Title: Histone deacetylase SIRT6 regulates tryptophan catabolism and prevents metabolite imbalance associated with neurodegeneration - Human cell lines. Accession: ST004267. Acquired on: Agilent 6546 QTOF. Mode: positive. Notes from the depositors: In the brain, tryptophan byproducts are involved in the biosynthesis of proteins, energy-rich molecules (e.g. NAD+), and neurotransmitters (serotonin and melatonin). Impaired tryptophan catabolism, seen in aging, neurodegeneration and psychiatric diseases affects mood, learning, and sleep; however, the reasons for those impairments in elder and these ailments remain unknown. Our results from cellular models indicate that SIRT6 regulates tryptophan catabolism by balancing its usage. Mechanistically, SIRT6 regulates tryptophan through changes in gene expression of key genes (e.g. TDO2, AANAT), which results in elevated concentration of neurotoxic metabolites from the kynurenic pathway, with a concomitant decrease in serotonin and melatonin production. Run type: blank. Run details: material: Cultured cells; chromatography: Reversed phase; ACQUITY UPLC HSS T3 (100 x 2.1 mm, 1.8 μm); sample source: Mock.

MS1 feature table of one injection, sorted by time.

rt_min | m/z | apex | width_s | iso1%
14.71 | 145.954 | 1.2e4 | 35 | -
14.71 | 286.274 | 1.1e4 | 43 | -
14.71 | 835.615 | 1.1e4 | 60 | -
14.71 | 816.572 | 1.0e4 | 155 | -
14.71 | 99.969 | 1.0e4 | 38 | -
14.71 | 780.571 | 9.8e3 | 44 | -
14.71 | 810.596 | 9.1e3 | 70 | -
14.71 | 770.566 | 9.1e3 | 88 | -
14.71 | 754.463 | 9.1e3 | 66 | -
14.73 | 205.085 | 1.9e4 | 5 | -
14.73 | 110.071 | 1.5e4 | 69 | -
14.75 | 207.174 | 1.4e4 | 8 | -
14.75 | 586.451 | 1.4e4 | 10 | -
14.75 | 758.494 | 9.6e3 | 139 | -
14.77 | 305.171 | 2.0e4 | 6 | -
14.77 | 79.989 | 1.4e4 | 244 | -
14.77 | 352.247 | 1.1e4 | 9 | -
14.77 | 862.553 | 9.8e3 | 75 | -
14.79 | 384.310 | 2.6e4 | 5 | -
14.79 | 542.425 | 2.1e4 | 8 | -
14.79 | 744.581 | 1.3e4 | 13 | 57
14.79 | 859.527 | 1.1e4 | 88 | 68
14.79 | 547.380 | 9.8e3 | 8 | -
14.81 | 368.424 | 3.3e4 | 20 | 30
14.81 | 760.509 | 1.3e4 | 150 | -
14.81 | 719.537 | 1.1e4 | 109 | -
14.81 | 131.037 | 9.4e3 | 169 | -
14.84 | 256.263 | 3.4e4 | 5 | -
14.84 | 498.399 | 3.1e4 | 8 | 33
14.84 | 60.050 | 2.0e4 | 323 | -
14.84 | 503.354 | 1.1e4 | 21 | -
14.86 | 252.232 | 2.0e4 | 6 | -
14.86 | 80.948 | 1.1e4 | 73 | -
14.88 | 321.166 | 4.6e4 | 5 | -
14.88 | 454.373 | 3.1e4 | 10 | 26
14.88 | 459.328 | 1.7e4 | 10 | -
14.88 | 319.224 | 1.5e4 | 60 | -
14.88 | 688.545 | 1.2e4 | 173 | -
14.90 | 772.497 | 1.3e4 | 113 | -
14.90 | 265.962 | 1.2e4 | 79 | -
